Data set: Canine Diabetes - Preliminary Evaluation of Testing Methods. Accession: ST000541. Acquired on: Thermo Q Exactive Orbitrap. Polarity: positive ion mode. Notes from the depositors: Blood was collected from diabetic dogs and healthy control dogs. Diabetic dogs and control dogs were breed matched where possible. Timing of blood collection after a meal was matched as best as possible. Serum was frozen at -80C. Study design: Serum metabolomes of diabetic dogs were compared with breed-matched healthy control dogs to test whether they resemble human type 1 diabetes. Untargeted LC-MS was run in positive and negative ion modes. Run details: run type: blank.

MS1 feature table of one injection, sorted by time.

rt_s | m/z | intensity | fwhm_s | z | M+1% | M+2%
10 | 112.0392 | 3.2e5 | 23 | - | - | -
10 | 130.1225 | 1.6e5 | 27 | - | - | -
10 | 161.0498 | 1.4e5 | 11 | - | - | -
10 | 73.0648 | 1.3e5 | 17 | - | - | -
10 | 96.0025 | 1.2e5 | 16 | - | - | -
10 | 111.1168 | 2.8e5 | 19 | - | - | -
10 | 114.0629 | 1.7e5 | 19 | - | - | -
10 | 120.0441 | 1.1e5 | 9 | - | - | -
10 | 133.0857 | 9.9e4 | 19 | - | - | -
10 | 154.0938 | 7.6e4 | 26 | - | - | -
10 | 130.0862 | 4.8e5 | 17 | - | - | -
10 | 121.1011 | 2.7e5 | 23 | - | - | -
10 | 185.1895 | 2.4e5 | 17 | - | - | -
10 | 84.0808 | 1.0e5 | 18 | - | - | -
10 | 91.5423 | 9.3e4 | 10 | - | - | -
10 | 129.9794 | 8.6e4 | 27 | - | - | -
10 | 195.1225 | 7.6e4 | 17 | - | - | -
10 | 119.0851 | 7.5e4 | 27 | - | - | -
10 | 136.0520 | 7.3e4 | 21 | - | - | -
10 | 144.1097 | 4.3e5 | 15 | - | - | -
10 | 123.0803 | 4.2e5 | 27 | - | - | -
10 | 158.1254 | 2.8e5 | 19 | - | - | -
10 | 104.0341 | 1.7e5 | 33 | - | - | -
10 | 122.0366 | 1.5e5 | 16 | - | - | -
10 | 137.1323 | 3.5e5 | 23 | - | - | -
10 | 159.1013 | 3.4e5 | 30 | - | - | -
10 | 103.0753 | 3.4e5 | 19 | - | - | -
10 | 107.0491 | 3.2e5 | 16 | - | - | -
10 | 126.0913 | 2.2e5 | 24 | - | - | -
10 | 93.0699 | 1.5e5 | 23 | - | - | -
10 | 133.0415 | 1.2e5 | 16 | - | - | -
10 | 133.0646 | 7.2e4 | 8 | - | - | -
11 | 186.9559 | 3.4e5 | 33 | - | - | -
11 | 151.1478 | 1.9e5 | 28 | - | - | -
11 | 140.1068 | 1.9e5 | 24 | - | - | -
11 | 123.0552 | 1.8e5 | 28 | - | - | -
11 | 163.0516 | 1.5e5 | 21 | - | - | -
11 | 79.0542 | 1.1e5 | 17 | - | - | -
11 | 136.0392 | 9.3e4 | 18 | - | - | -
11 | 135.0656 | 6.7e4 | 23 | - | - | -
11 | 109.0648 | 3.1e5 | 26 | - | - | -
11 | 213.1844 | 2.6e5 | 32 | - | - | -
11 | 140.1148 | 1.5e5 | 22 | - | - | -
11 | 96.0888 | 7.3e4 | 18 | - | - | -
11 | 115.5385 | 6.7e4 | 8 | - | - | -
11 | 151.1115 | 2.2e5 | 32 | - | - | -
11 | 195.1373 | 1.4e5 | 41 | - | - | -
11 | 195.1740 | 1.2e5 | 31 | - | - | -
11 | 197.1168 | 1.1e5 | 27 | - | - | -
11 | 124.1200 | 9.4e4 | 15 | - | - | -
11 | 177.9574 | 7.6e4 | 27 | - | - | -
11 | 148.0390 | 1.4e5 | 16 | - | - | -
11 | 156.0653 | 1.1e5 | 33 | - | - | -
11 | 142.1305 | 1.0e5 | 17 | - | - | -
11 | 128.0341 | 7.8e4 | 29 | - | - | -
11 | 103.0946 | 7.7e4 | 27 | - | - | -
11 | 107.0855 | 2.6e5 | 21 | - | - | -
11 | 113.5286 | 1.2e5 | 15 | - | - | -
11 | 152.9468 | 9.8e4 | 26 | - | - | -
11 | 129.0733 | 8.8e4 | 19 | - | - | -
12 | 158.0889 | 8.8e4 | 25 | - | - | -
12 | 120.0846 | 6.8e4 | 18 | - | - | -
12 | 135.1166 | 2.2e5 | 28 | - | - | -
12 | 95.0491 | 1.9e5 | 29 | - | - | -
12 | 156.1097 | 1.2e5 | 27 | - | - | -
12 | 227.1636 | 9.9e4 | 28 | - | - | -
12 | 187.0960 | 9.4e4 | 28 | - | - | -
12 | 156.1460 | 7.7e4 | 16 | - | - | -
12 | 152.0701 | 6.9e4 | 27 | - | - | -
13 | 116.1069 | 4.0e5 | 33 | - | - | -
13 | 145.1220 | 3.4e5 | 31 | - | - | -
13 | 199.1325 | 2.1e5 | 32 | - | - | -
13 | 73.0284 | 1.8e5 | 30 | - | - | -
13 | 209.1529 | 1.2e5 | 29 | - | - | -
13 | 186.1566 | 1.2e5 | 30 | - | - | -
13 | 146.1173 | 8.4e4 | 17 | - | - | -
13 | 172.1328 | 8.2e4 | 21 | - | - | -
13 | 209.1150 | 8.2e4 | 25 | - | - | -
13 | 211.2050 | 7.3e4 | 24 | - | - | -
13 | 133.1011 | 7.2e4 | 24 | - | - | -
13 | 158.1538 | 6.8e4 | 26 | - | - | -
13 | 103.0389 | 3.9e5 | 69 | - | - | -
13 | 145.0856 | 3.8e5 | 32 | - | - | -
13 | 167.1427 | 3.7e5 | 25 | - | - | -
13 | 149.0360 | 2.6e5 | 18 | - | - | -
13 | 181.1582 | 1.7e5 | 30 | - | - | -
13 | 135.0205 | 1.5e5 | 18 | - | - | -
13 | 165.1634 | 1.0e5 | 23 | - | - | -
13 | 132.1018 | 7.6e4 | 18 | - | - | -
13 | 144.0730 | 7.1e4 | 23 | - | - | -
13 | 137.0960 | 2.9e5 | 31 | - | - | -
13 | 183.1740 | 2.5e5 | 23 | - | - | -
13 | 125.0233 | 2.0e5 | 30 | - | - | -
13 | 213.1481 | 1.5e5 | 32 | - | - | -
13 | 142.9616 | 1.2e5 | 2 | - | - | -
13 | 177.0673 | 1.0e5 | 26 | - | - | -
13 | 81.0335 | 6.7e4 | 25 | - | - | -
13 | 102.0549 | 4.9e5 | 33 | - | - | -
13 | 117.0909 | 4.0e5 | 28 | - | - | -
13 | 169.0856 | 2.6e5 | 33 | - | - | -
13 | 199.2051 | 1.3e5 | 19 | - | - | -
13 | 199.0960 | 8.1e4 | 27 | - | - | -
13 | 197.1895 | 1.4e5 | 30 | - | - | -
13 | 87.0804 | 1.2e5 | 17 | - | - | -
13 | 193.1199 | 1.2e5 | 25 | - | - | -
13 | 161.0724 | 7.1e4 | 18 | - | - | -
13 | 122.0963 | 6.6e4 | 11 | - | - | -
14 | 100.0392 | 4.3e5 | 33 | - | - | -
14 | 88.0393 | 4.3e5 | 23 | - | - | -
14 | 142.0941 | 1.7e5 | 19 | - | - | -
14 | 75.0441 | 9.0e4 | 25 | - | - | -
14 | 159.1376 | 2.0e5 | 32 | - | - | -
14 | 128.0780 | 1.9e5 | 26 | - | - | -
14 | 183.1012 | 1.9e5 | 57 | - | - | -
14 | 149.0959 | 1.5e5 | 28 | - | - | -
14 | 211.1688 | 1.3e5 | 32 | - | - | -
14 | 117.5416 | 7.8e4 | 17 | - | - | -
14 | 225.1477 | 6.8e4 | 24 | - | - | -
14 | 100.0473 | 1.0e5 | 26 | - | - | -
14 | 105.0334 | 8.3e4 | 26 | - | - | -
14 | 85.1011 | 7.4e4 | 26 | - | - | -
14 | 187.1326 | 1.8e5 | 31 | - | - | -
15 | 167.1063 | 4.3e5 | 42 | - | - | -
15 | 183.1376 | 3.7e5 | 32 | - | - | -
15 | 173.1169 | 2.6e5 | 31 | - | - | -
15 | 118.0498 | 1.9e5 | 32 | - | - | -
15 | 158.0809 | 1.8e5 | 31 | - | - | -
15 | 241.2155 | 1.3e5 | 27 | - | - | -
15 | 149.1323 | 1.3e5 | 27 | - | - | -
15 | 202.1432 | 1.3e5 | 19 | - | - | -
15 | 216.1952 | 6.7e4 | 23 | - | - | -
15 | 185.1168 | 3.9e5 | 32 | - | - | -
15 | 116.0526 | 3.0e5 | 200 | - | - | -
15 | 197.1532 | 2.3e5 | 32 | - | - | -
15 | 174.1485 | 1.2e5 | 29 | - | - | -
15 | 160.1329 | 1.1e5 | 20 | - | - | -
15 | 144.1381 | 1.1e5 | 26 | - | - | -
15 | 188.1641 | 1.0e5 | 25 | - | - | -
15 | 147.0569 | 9.4e4 | 17 | - | - | -
15 | 200.1722 | 8.8e4 | 28 | - | - | -
15 | 202.1797 | 8.6e4 | 18 | - | - | -
15 | 170.1253 | 7.9e4 | 23 | - | - | -
15 | 187.1688 | 7.2e4 | 25 | - | - | -
15 | 213.2207 | 6.7e4 | 23 | - | - | -
15 | 174.1122 | 1.8e5 | 21 | - | - | -
15 | 160.0965 | 1.7e5 | 29 | - | - | -
15 | 188.1278 | 1.5e5 | 24 | - | - | -
15 | 101.0345 | 1.4e5 | 23 | - | - | -
15 | 165.1271 | 1.1e5 | 26 | - | - | -
15 | 172.0963 | 1.1e5 | 23 | - | - | -
15 | 155.0701 | 3.2e5 | 32 | - | - | -
15 | 195.0994 | 1.2e5 | 25 | - | - | -
15 | 216.1586 | 9.2e4 | 27 | - | - | -
15 | 146.0809 | 8.9e4 | 27 | - | - | -
15 | 172.1045 | 7.1e4 | 26 | - | - | -
15 | 141.0545 | 2.9e5 | 32 | - | - | -
15 | 203.0334 | 2.5e5 | 23 | - | - | -
15 | 215.1637 | 1.7e5 | 31 | - | - | -
15 | 165.0532 | 8.0e4 | 22 | - | - | -
16 | 145.0492 | 1.6e5 | 30 | - | - | -
16 | 131.0449 | 7.8e4 | 23 | - | - | -
16 | 116.5281 | 7.2e4 | 22 | - | - | -
16 | 177.9794 | 4.1e5 | 27 | - | - | -
16 | 185.0803 | 9.9e4 | 64 | - | - | -
16 | 219.0059 | 9.0e4 | 19 | - | - | -
16 | 105.0546 | 6.7e4 | 9 | - | - | -
17 | 193.0833 | 1.1e5 | 24 | - | - | -
17 | 142.0497 | 1.0e5 | 33 | - | - | -
17 | 131.1064 | 3.7e5 | 31 | - | - | -
17 | 181.1218 | 2.3e5 | 46 | - | - | -
17 | 179.0682 | 1.3e5 | 25 | - | - | -
17 | 207.1354 | 9.0e4 | 25 | - | - | -
17 | 144.0653 | 2.5e5 | 32 | - | - | -
17 | 127.0389 | 3.2e5 | 33 | - | - | -
18 | 195.9678 | 9.0e4 | 25 | - | - | -
18 | 147.9894 | 8.3e4 | 24 | - | - | -
18 | 132.0654 | 1.3e5 | 31 | - | - | -
18 | 185.9888 | 6.7e4 | 23 | - | - | -
18 | 123.0441 | 4.1e5 | 31 | - | - | -
18 | 221.1512 | 7.6e4 | 24 | - | - | -
18 | 230.1742 | 6.9e4 | 22 | - | - | -
18 | 227.1999 | 1.5e5 | 33 | - | - | -
18 | 211.1323 | 8.1e4 | 28 | - | - | -
19 | 101.0233 | 1.0e5 | 25 | - | - | -
19 | 120.0766 | 1.7e5 | 28 | - | - | -
19 | 207.0988 | 8.5e4 | 25 | - | - | -
19 | 169.0455 | 7.7e4 | 23 | - | - | -
21 | 159.0649 | 1.5e5 | 30 | - | - | -
21 | 157.9927 | 1.3e5 | 22 | - | - | -
21 | 126.0270 | 7.1e4 | 23 | - | - | -
23 | 163.9399 | 7.1e4 | 18 | - | - | -
24 | 149.9401 | 1.3e5 | 21 | - | - | -
25 | 102.5181 | 6.9e4 | 11 | - | - | -
29 | 138.0552 | 7.8e4 | 3 | - | - | -
30 | 140.9814 | 7.4e4 | 22 | - | - | -
30 | 177.0547 | 7.2e4 | 18 | - | - | -
30 | 223.0952 | 6.7e4 | 25 | - | - | -
31 | 83.0216 | 1.6e5 | 18 | - | - | -
31 | 156.0419 | 1.1e5 | 27 | - | - | -
31 | 187.9865 | 8.3e4 | 22 | - | - | -
31 | 144.9918 | 1.1e5 | 25 | - | - | -
31 | 114.9712 | 7.9e4 | 26 | - | - | -
31 | 142.9618 | 1.4e5 | 18 | - | - | -
32 | 113.0233 | 2.7e5 | 332 | - | - | -
32 | 204.9679 | 1.8e5 | 3 | - | - | -
32 | 255.2311 | 1.6e5 | 356 | - | - | -
32 | 283.2624 | 1.3e5 | 29 | - | - | -
32 | 216.0109 | 4.0e5 | 3 | - | - | -
32 | 162.9816 | 3.1e5 | 2 | - | - | -
32 | 202.9794 | 3.1e5 | 3 | - | - | -
32 | 171.0261 | 1.8e5 | 3 | - | - | -
32 | 167.9768 | 1.7e5 | 27 | - | - | -
32 | 201.0334 | 1.0e5 | 2 | - | - | -
32 | 234.9511 | 1.0e5 | 2 | - | - | -
32 | 232.0210 | 8.5e4 | 2 | - | - | -
33 | 165.0446 | 4.6e5 | 2 | - | - | -
33 | 212.9635 | 2.6e5 | 3 | - | - | -
33 | 180.0560 | 1.9e5 | 2 | - | - | -
33 | 272.9425 | 1.6e5 | 2 | - | - | -
33 | 200.0127 | 1.2e5 | 2 | - | - | -
33 | 300.9366 | 1.2e5 | 2 | - | - | -
33 | 181.0282 | 1.1e5 | 3 | - | - | -
33 | 202.0285 | 1.1e5 | 3 | - | - | -
33 | 264.9706 | 1.1e5 | 1 | - | - | -
33 | 235.9795 | 9.8e4 | 2 | - | - | -
33 | 102.9967 | 8.1e4 | 2 | - | - | -
33 | 299.2573 | 7.5e4 | 20 | - | - | -
33 | 217.0284 | 7.0e4 | 1 | - | - | -
33 | 186.0336 | 4.2e5 | 2 | - | - | -
33 | 179.9897 | 4.1e5 | 3 | - | - | -
33 | 247.9426 | 3.5e5 | 3 | - | - | -
33 | 156.9741 | 3.3e5 | 2 | - | - | -
33 | 281.9973 | 2.0e5 | 2 | - | - | -
33 | 236.9759 | 1.8e5 | 2 | - | - | -
33 | 191.0126 | 1.5e5 | 2 | - | - | -
33 | 193.0283 | 1.4e5 | 2 | - | - | -
33 | 85.0098 | 1.3e5 | 2 | - | - | -
33 | 176.9971 | 1.2e5 | 2 | - | - | -
33 | 402.9444 | 1.2e5 | 1 | - | - | -
33 | 300.9504 | 1.1e5 | 1 | - | - | -
33 | 204.0440 | 1.1e5 | 2 | - | - | -
33 | 190.9938 | 1.1e5 | 3 | - | - | -
33 | 165.0335 | 9.3e4 | 2 | - | - | -
33 | 209.0229 | 9.2e4 | 1 | - | - | -
33 | 116.0338 | 9.1e4 | 20 | - | - | -
33 | 273.4627 | 8.9e4 | 1 | - | - | -
33 | 216.9949 | 8.4e4 | 2 | - | - | -
33 | 225.9953 | 5.4e5 | 3 | - | - | -
33 | 163.0177 | 4.7e5 | 2 | - | - | -
33 | 149.0137 | 4.6e5 | 3 | - | - | -
33 | 209.0050 | 3.9e5 | 2 | - | - | -
33 | 328.9446 | 3.1e5 | 2 | - | - | -
33 | 162.0450 | 2.9e5 | 2 | - | - | -
33 | 137.0502 | 2.8e5 | 2 | - | - | -
33 | 235.9918 | 2.4e5 | 2 | - | - | -
33 | 356.9396 | 2.3e5 | 2 | - | - | -
33 | 167.0237 | 2.2e5 | 2 | - | - | -
33 | 263.9865 | 1.9e5 | 2 | - | - | -
33 | 200.0493 | 1.9e5 | 2 | - | - | -
33 | 130.9916 | 1.8e5 | 2 | - | - | -
33 | 254.0020 | 1.7e5 | 2 | - | - | -
33 | 173.9978 | 1.5e5 | 2 | - | - | -
33 | 201.1481 | 1.4e5 | 30 | - | - | -
33 | 173.1532 | 1.3e5 | 32 | - | - | -
33 | 192.0078 | 1.0e5 | 2 | - | - | -
33 | 224.9267 | 9.6e4 | 3 | - | - | -
33 | 150.9815 | 9.0e4 | 2 | - | - | -
33 | 244.0057 | 8.2e4 | 2 | - | - | -
33 | 240.9709 | 8.2e4 | 1 | - | - | -
33 | 207.0073 | 7.7e4 | 2 | - | - | -
33 | 161.9973 | 5.6e5 | 2 | - | - | -
33 | 181.0102 | 5.5e5 | 2 | - | - | -
33 | 201.9918 | 5.5e5 | 2 | - | - | -
33 | 180.0442 | 3.2e5 | 2 | - | - | -
33 | 139.0292 | 2.8e5 | 3 | - | - | -
33 | 96.0236 | 2.7e5 | 2 | - | - | -
33 | 158.9995 | 2.1e5 | 2 | - | - | -
33 | 205.0284 | 1.9e5 | 2 | - | - | -
33 | 194.0236 | 1.9e5 | 2 | - | - | -
33 | 177.0335 | 1.8e5 | 3 | - | - | -
33 | 177.0082 | 1.8e5 | 3 | - | - | -
33 | 174.0338 | 1.5e5 | 3 | - | - | -
33 | 204.0082 | 1.4e5 | 2 | - | - | -
33 | 72.9863 | 1.4e5 | 2 | - | - | -
33 | 131.0049 | 1.2e5 | 2 | - | - | -
33 | 180.0077 | 1.1e5 | 2 | - | - | -
33 | 220.0026 | 1.0e5 | 2 | - | - | -
33 | 189.0335 | 9.5e4 | 2 | - | - | -
33 | 222.0366 | 9.2e4 | 2 | - | - | -
33 | 384.9337 | 9.1e4 | 1 | - | - | -
33 | 71.9782 | 8.7e4 | 1 | - | - | -
33 | 194.0419 | 3.6e5 | 3 | - | - | -
33 | 179.0125 | 2.8e5 | 3 | - | - | -
33 | 89.0345 | 2.7e5 | 342 | - | - | -
33 | 189.0445 | 2.5e5 | 2 | - | - | -
33 | 113.0048 | 9.9e4 | 2 | - | - | -
34 | 214.0646 | 1.2e5 | 2 | - | - | -
34 | 225.1844 | 8.3e4 | 28 | - | - | -
34 | 219.0438 | 7.1e4 | 2 | - | - | -
34 | 186.9654 | 7.0e4 | 1 | - | - | -
34 | 112.0836 | 7.2e4 | 1 | - | - | -
34 | 114.0298 | 8.3e4 | 39 | - | - | -
34 | 231.9702 | 3.8e5 | 4 | - | - | -
34 | 224.9557 | 2.2e5 | 3 | - | - | -
34 | 196.9613 | 1.8e5 | 3 | - | - | -
34 | 249.9806 | 1.3e5 | 3 | - | - | -
34 | 236.9487 | 8.3e4 | 1 | - | - | -
34 | 208.9544 | 3.1e5 | 3 | - | - | -
34 | 202.9954 | 1.4e5 | 4 | - | - | -
35 | 203.0333 | 3.2e5 | 3 | - | - | -
35 | 117.9835 | 2.0e5 | 2 | - | - | -
35 | 106.5389 | 1.7e5 | 3 | - | - | -
35 | 70.5142 | 1.2e5 | 2 | - | - | -
35 | 215.9933 | 1.1e5 | 1 | - | - | -
35 | 169.9756 | 1.0e5 | 2 | - | - | -
35 | 116.9473 | 8.0e4 | 4 | - | - | -
35 | 139.4970 | 5.6e5 | 2 | - | - | -
35 | 107.4758 | 3.6e5 | 2 | - | - | -
35 | 102.5354 | 3.6e5 | 3 | - | - | -
35 | 98.4706 | 3.4e5 | 2 | - | - | -
35 | 94.0451 | 3.3e5 | 2 | - | - | -
35 | 81.0142 | 2.1e5 | 2 | - | - | -
35 | 127.4893 | 2.1e5 | 2 | - | - | -
35 | 223.9283 | 2.0e5 | 2 | - | - | -
35 | 123.0136 | 1.9e5 | 2 | - | - | -
35 | 116.4811 | 1.8e5 | 2 | - | - | -
35 | 90.0197 | 1.4e5 | 3 | - | - | -
35 | 178.0087 | 1.4e5 | 2 | - | - | -
35 | 113.5286 | 1.4e5 | 2 | - | - | -
35 | 116.0018 | 1.3e5 | 3 | - | - | -
35 | 164.9479 | 1.2e5 | 5 | - | - | -
35 | 187.0560 | 1.2e5 | 2 | - | - | -
35 | 108.9782 | 1.1e5 | 1 | - | - | -
35 | 88.9901 | 9.5e4 | 1 | - | - | -
35 | 146.9372 | 8.8e4 | 6 | - | - | -
35 | 211.0017 | 8.8e4 | 3 | - | - | -
35 | 86.9927 | 5.7e5 | 2 | - | - | -
35 | 130.4917 | 5.3e5 | 2 | - | - | -
35 | 161.9690 | 5.3e5 | 3 | - | - | -
35 | 168.0244 | 4.8e5 | 2 | - | - | -
35 | 182.9019 | 4.8e5 | 2 | - | - | -
35 | 132.9980 | 4.4e5 | 2 | - | - | -
35 | 118.4842 | 4.1e5 | 2 | - | - | -
35 | 156.0139 | 3.9e5 | 2 | - | - | -
35 | 140.9615 | 3.8e5 | 3 | - | - | -
35 | 126.9366 | 3.8e5 | 2 | - | - | -
35 | 83.5359 | 3.7e5 | 2 | - | - | -
35 | 79.5195 | 3.7e5 | 3 | - | - | -
35 | 97.9912 | 3.7e5 | 3 | - | - | -
35 | 164.0295 | 3.3e5 | 2 | - | - | -
35 | 210.9501 | 2.7e5 | 2 | - | - | -
35 | 108.9875 | 2.6e5 | 2 | - | - | -
35 | 154.9929 | 2.6e5 | 2 | - | - | -
35 | 190.0023 | 2.4e5 | 3 | - | - | -
35 | 88.5248 | 2.4e5 | 3 | - | - | -
35 | 146.9440 | 2.3e5 | 2 | - | - | -
35 | 158.9711 | 2.2e5 | 2 | - | - | -
35 | 147.9894 | 2.2e5 | 2 | - | - | -
35 | 83.0372 | 2.1e5 | 2 | - | - | -
35 | 117.4841 | 2.1e5 | 2 | - | - | -
35 | 82.0222 | 2.1e5 | 2 | - | - | -
35 | 109.4789 | 1.9e5 | 2 | - | - | -
35 | 232.9277 | 1.9e5 | 2 | - | - | -
35 | 148.9431 | 1.8e5 | 2 | - | - | -
35 | 181.9870 | 1.7e5 | 3 | - | - | -
35 | 100.0244 | 1.7e5 | 2 | - | - | -
35 | 104.5233 | 1.7e5 | 3 | - | - | -
35 | 181.0559 | 1.6e5 | 2 | - | - | -
35 | 174.0244 | 1.6e5 | 2 | - | - | -
35 | 126.4893 | 1.4e5 | 2 | - | - | -
35 | 142.9896 | 1.2e5 | 2 | - | - | -
35 | 154.9071 | 1.2e5 | 2 | - | - | -
35 | 114.9876 | 1.1e5 | 2 | - | - | -
35 | 195.9930 | 1.1e5 | 4 | - | - | -
35 | 123.0401 | 1.0e5 | 2 | - | - | -
35 | 138.9972 | 9.7e4 | 2 | - | - | -
35 | 98.0136 | 9.5e4 | 2 | - | - | -
35 | 171.0428 | 9.0e4 | 1 | - | - | -
35 | 155.0296 | 8.5e4 | 1 | - | - | -
35 | 128.4909 | 8.4e4 | 1 | - | - | -
35 | 95.5229 | 7.7e4 | 2 | - | - | -
35 | 186.0181 | 7.6e4 | 2 | - | - | -
35 | 117.5416 | 7.3e4 | 2 | - | - | -
35 | 104.0085 | 4.4e5 | 2 | - | - | -
35 | 144.9471 | 3.9e5 | 2 | - | - | -
35 | 176.9803 | 3.9e5 | 3 | - | - | -
35 | 129.9794 | 3.2e5 | 2 | - | - | -
35 | 100.0291 | 2.7e5 | 3 | - | - | -
35 | 114.4973 | 2.6e5 | 2 | - | - | -
35 | 91.5423 | 2.3e5 | 2 | - | - | -
35 | 163.9644 | 2.3e5 | 3 | - | - | -
35 | 146.0194 | 2.3e5 | 2 | - | - | -
35 | 140.9956 | 2.3e5 | 3 | - | - | -
35 | 145.9540 | 2.2e5 | 3 | - | - | -
35 | 128.9335 | 2.0e5 | 2 | - | - | -
35 | 93.0153 | 1.9e5 | 3 | - | - | -
35 | 208.9898 | 1.8e5 | 2 | - | - | -
35 | 200.9718 | 1.8e5 | 34 | - | - | -
35 | 141.0135 | 1.7e5 | 2 | - | - | -
35 | 214.9168 | 1.6e5 | 2 | - | - | -
